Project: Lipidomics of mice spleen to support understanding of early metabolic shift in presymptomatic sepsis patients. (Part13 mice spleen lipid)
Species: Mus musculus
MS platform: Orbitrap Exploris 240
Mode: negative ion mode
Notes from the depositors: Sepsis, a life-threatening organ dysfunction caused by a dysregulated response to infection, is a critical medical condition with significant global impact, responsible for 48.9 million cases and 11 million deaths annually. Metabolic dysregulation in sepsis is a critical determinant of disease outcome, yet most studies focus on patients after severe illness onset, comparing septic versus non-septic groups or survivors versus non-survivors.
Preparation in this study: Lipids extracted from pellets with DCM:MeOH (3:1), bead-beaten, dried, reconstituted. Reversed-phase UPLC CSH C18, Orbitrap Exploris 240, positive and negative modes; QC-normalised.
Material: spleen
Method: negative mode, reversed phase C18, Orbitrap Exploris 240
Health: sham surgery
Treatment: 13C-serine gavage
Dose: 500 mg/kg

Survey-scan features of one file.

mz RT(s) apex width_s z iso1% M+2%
1471.962 927 3.0e5 5 1 94 -
1475.995 929 4.0e5 6 1 80 41
223.028 935 6.0e5 4 - - -
1425.980 938 1.1e5 6 1 82 44
1451.996 940 4.4e5 5 1 84 42
1473.978 940 1.4e5 6 1 87 -
1478.010 942 2.3e5 5 1 82 42
223.028 944 4.0e5 4 - - -
223.028 952 2.8e5 4 - - -
207.837 972 1.4e5 176 - - -
261.892 984 2.1e5 272 - - -
493.242 985 1.3e5 87 - - -
1053.884 992 2.7e5 3 1 71 28
920.712 1010 1.1e5 7 - - -
229.921 1010 9.8e4 291 - - -
504.135 1011 1.1e5 234 - - -
919.708 1011 1.1e5 10 - - -
491.359 1012 1.5e5 11 1 41 10
377.273 1013 1.4e5 259 - - -
492.109 1013 9.8e4 205 - - -
502.138 1057 1.6e5 250 - - -
296.890 1114 1.1e5 237 - - -
379.156 1136 1.1e5 193 - - -
263.889 1145 1.4e5 284 - - -
393.171 1156 9.9e4 278 - - -
394.890 1186 1.1e5 3 - - -
299.919 1200 1.3e5 175 - - -
265.951 1223 2.3e5 165 - - -
212.911 1224 1.0e5 87 - - -
333.938 1230 2.5e5 134 - - -
308.917 1231 1.3e5 109 - - -
323.909 1232 1.2e5 202 - - -
238.932 1244 3.2e5 219 - - -
391.897 1244 1.0e5 145 - - -
401.925 1248 1.7e5 152 - - -
568.840 1251 9.8e4 99 - - -
367.906 1255 2.2e5 153 - - -
231.932 1255 2.3e5 190 1 11 -
306.919 1257 3.7e5 185 - - -
537.901 1258 1.7e5 91 - - -
240.929 1258 1.1e5 111 - - -
512.878 1258 9.9e4 27 - - -
510.881 1259 3.1e5 76 - - -
442.894 1259 3.0e5 99 - - -
374.906 1259 2.9e5 104 - - -
435.894 1259 1.8e5 22 - - -
469.913 1259 1.4e5 111 - - -
503.881 1259 1.3e5 88 - - -
594.844 1259 1.2e5 35 - - -
556.874 1259 1.0e5 6 - - -
646.856 1259 2.4e5 18 - - -
714.843 1259 2.0e5 9 - - -
605.888 1259 1.5e5 49 - - -
673.874 1259 1.4e5 7 - - -
203.082 1259 1.3e5 7 - - -
352.912 1259 1.3e5 5 - - -
580.866 1259 1.0e5 9 - - -
439.888 1260 3.3e5 7 - - -
578.869 1260 2.8e5 50 - - -
643.850 1260 2.5e5 6 - - -
782.830 1260 2.3e5 6 - - -
343.994 1260 2.2e5 14 - - -
711.838 1260 1.9e5 7 1 72 -
215.868 1260 1.7e5 17 - - -
918.804 1260 1.5e5 5 - - -
850.817 1260 1.5e5 6 - - -
757.832 1260 1.1e5 4 1 49 -
906.839 1260 1.1e5 4 - - -
217.865 1260 1.1e5 9 - - -
1064.811 1260 9.8e4 5 - - -
371.901 1261 4.2e5 9 - - -
203.087 1261 3.3e5 8 - - -
507.876 1261 2.5e5 9 - - -
575.863 1261 2.2e5 6 - - -
866.795 1261 1.6e5 7 - - -
203.074 1261 1.5e5 6 - - -
915.798 1261 1.5e5 4 - - -
847.812 1261 1.4e5 5 - - -
779.825 1261 1.4e5 6 - - -
332.922 1261 1.3e5 7 - - -
1058.792 1261 1.2e5 6 - - -
986.791 1261 1.1e5 9 - - -
692.849 1261 1.1e5 6 - - -
795.798 1261 9.9e4 7 - - -
294.953 1261 8.4e5 9 1 15 16
724.872 1261 6.3e5 6 1 12 -
792.859 1261 4.9e5 5 1 13 -
672.858 1261 4.6e5 5 - - -
566.903 1261 4.5e5 6 1 22 17
740.846 1261 4.0e5 5 - - -
702.877 1261 3.6e5 6 1 22 15
808.833 1261 3.6e5 5 - - -
498.915 1261 3.4e5 7 1 24 14
770.865 1261 3.2e5 4 1 25 14
860.847 1261 3.2e5 5 - - -
854.828 1261 2.7e5 5 1 31 -
876.821 1261 2.5e5 5 - - -
922.816 1261 2.5e5 5 1 32 -
928.835 1261 2.4e5 5 - - -
838.853 1261 2.0e5 5 1 43 -
598.854 1261 2.0e5 8 - - -
934.784 1261 1.8e5 5 - - -
944.809 1261 1.8e5 5 1 29 -
1012.796 1261 1.4e5 5 - - -
996.823 1261 1.3e5 6 - - -
764.847 1261 1.3e5 7 - - -
756.821 1261 1.2e5 5 - - -
824.808 1261 1.1e5 5 1 75 -
620.845 1261 1.1e5 6 - - -
1080.782 1261 1.1e5 4 - - -
688.834 1261 1.0e5 6 - - -
378.918 1262 6.1e5 12 - - -
650.867 1262 5.6e5 7 1 16 7
514.893 1262 5.3e5 7 1 9 -
582.880 1262 5.1e5 7 - - -
604.871 1262 4.9e5 5 - - -
430.928 1262 4.3e5 7 - - -
446.905 1262 4.3e5 9 - - -
536.884 1262 4.1e5 6 - - -
718.854 1262 4.1e5 7 1 22 16
786.842 1262 3.4e5 5 1 24 17
634.890 1262 3.3e5 7 - - -
468.897 1262 3.0e5 6 - - -
734.828 1262 2.3e5 6 1 22 -
990.803 1262 2.2e5 4 - - -
802.817 1262 2.0e5 5 1 29 -
400.909 1262 1.8e5 6 - - -
666.841 1262 1.8e5 7 - - -
798.808 1262 1.4e5 7 - - -
938.790 1262 1.4e5 5 1 38 -
730.820 1262 1.3e5 9 - - -
870.803 1262 1.2e5 6 1 73 -
912.788 1262 1.1e5 5 - - -
832.834 1262 1.1e5 6 - - -
900.822 1262 1.1e5 5 - - -
1138.743 1262 1.0e5 5 - - -
310.931 1263 3.8e5 17 - - -
780.824 1263 1.3e5 11 1 31 -
708.828 1263 1.3e5 7 - - -
526.866 1263 1.1e5 5 - - -
916.799 1263 1.1e5 7 - - -
572.853 1263 9.9e4 11 - - -
662.834 1263 1.3e5 9 - - -
848.811 1263 1.3e5 8 1 44 -
844.801 1263 1.0e5 9 - - -
792.795 1263 9.7e4 7 - - -
628.873 1264 1.8e5 9 - - -
254.917 1264 1.7e5 11 - - -
322.904 1264 1.5e5 7 - - -
458.879 1264 1.2e5 6 - - -
530.867 1264 1.2e5 10 - - -
696.860 1264 1.1e5 9 - - -
390.892 1264 1.1e5 7 - - -
656.823 1264 1.0e5 7 - - -
644.850 1265 1.4e5 17 - - -
560.886 1265 1.3e5 14 - - -
492.898 1265 1.2e5 17 - - -
576.863 1269 1.8e5 18 1 15 -
424.911 1269 1.4e5 19 1 18 -
469.781 1269 1.6e5 4 - - -
272.959 1269 1.4e5 26 - - -
239.949 1271 3.8e5 5 1 9 41
420.841 1271 1.8e5 15 - - -
252.927 1271 1.1e5 17 - - -
618.786 1271 1.0e5 4 - - -
352.853 1272 1.1e5 5 - - -
508.876 1273 2.1e5 22 - - -
706.821 1274 1.1e5 20 - - -
622.856 1275 1.1e5 14 - - -
554.869 1277 1.1e5 18 1 30 -
203.074 1278 1.7e5 3 - - -
774.808 1278 1.1e5 12 - - -
644.790 1278 1.0e5 28 - - -
352.854 1315 1.2e5 3 - - -
